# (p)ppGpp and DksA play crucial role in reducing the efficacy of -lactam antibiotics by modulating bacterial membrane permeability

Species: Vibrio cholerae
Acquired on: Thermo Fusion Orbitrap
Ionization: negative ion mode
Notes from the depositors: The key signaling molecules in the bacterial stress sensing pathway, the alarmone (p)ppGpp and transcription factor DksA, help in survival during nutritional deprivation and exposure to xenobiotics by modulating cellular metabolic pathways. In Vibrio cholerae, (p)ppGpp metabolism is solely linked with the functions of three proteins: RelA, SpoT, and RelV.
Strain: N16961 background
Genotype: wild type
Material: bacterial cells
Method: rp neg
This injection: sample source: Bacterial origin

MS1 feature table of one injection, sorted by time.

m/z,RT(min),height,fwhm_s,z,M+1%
239.9031,0.49,4.8e4,14,-,-
285.9087,0.49,4.7e4,12,-,-
158.9784,0.52,9.3e5,7,1,12
174.9560,0.52,6.1e5,7,-,-
130.9835,0.52,1.4e5,5,-,-
225.8973,0.52,6.0e4,11,-,-
215.8685,0.52,5.8e4,11,-,-
117.9285,0.52,5.3e4,14,-,-
146.9612,0.52,3.8e4,7,-,-
226.9660,0.55,2.8e5,5,-,-
242.9436,0.55,1.3e5,5,-,-
310.9313,0.55,4.7e4,5,-,-
303.9137,0.55,3.6e4,12,-,-
248.9606,0.58,4.0e6,5,-,-
316.9480,0.58,3.2e6,5,-,-
180.9730,0.58,1.4e6,5,-,-
129.9756,0.58,1.7e5,9,-,-
394.8909,0.58,7.5e4,5,-,-
112.9855,0.61,8.1e6,5,1,2
164.9569,0.61,3.8e5,5,-,-
128.9594,0.61,3.0e5,5,-,-
434.8629,0.61,7.7e4,11,-,-
92.9279,0.64,4.7e6,5,-,-
102.9566,0.64,2.5e6,5,-,-
104.9537,0.64,8.0e5,5,-,-
228.9030,0.64,3.8e5,9,-,-
118.9306,0.64,1.3e5,9,-,-
94.9249,0.67,3.1e6,5,-,-
154.9281,0.67,1.2e6,7,-,-
108.9018,0.67,5.8e5,5,-,-
96.9219,0.67,5.0e5,5,-,-
212.8869,0.67,4.9e5,7,-,-
156.9252,0.67,4.0e5,7,-,-
316.9811,0.67,2.1e5,7,-,-
228.9650,0.67,1.6e5,9,-,-
318.9783,0.67,6.1e4,5,-,-
230.9621,0.67,5.9e4,5,-,-
226.9495,0.67,5.4e4,5,-,-
131.0461,0.67,3.8e4,5,-,-
80.9747,0.70,2.9e6,7,1,1
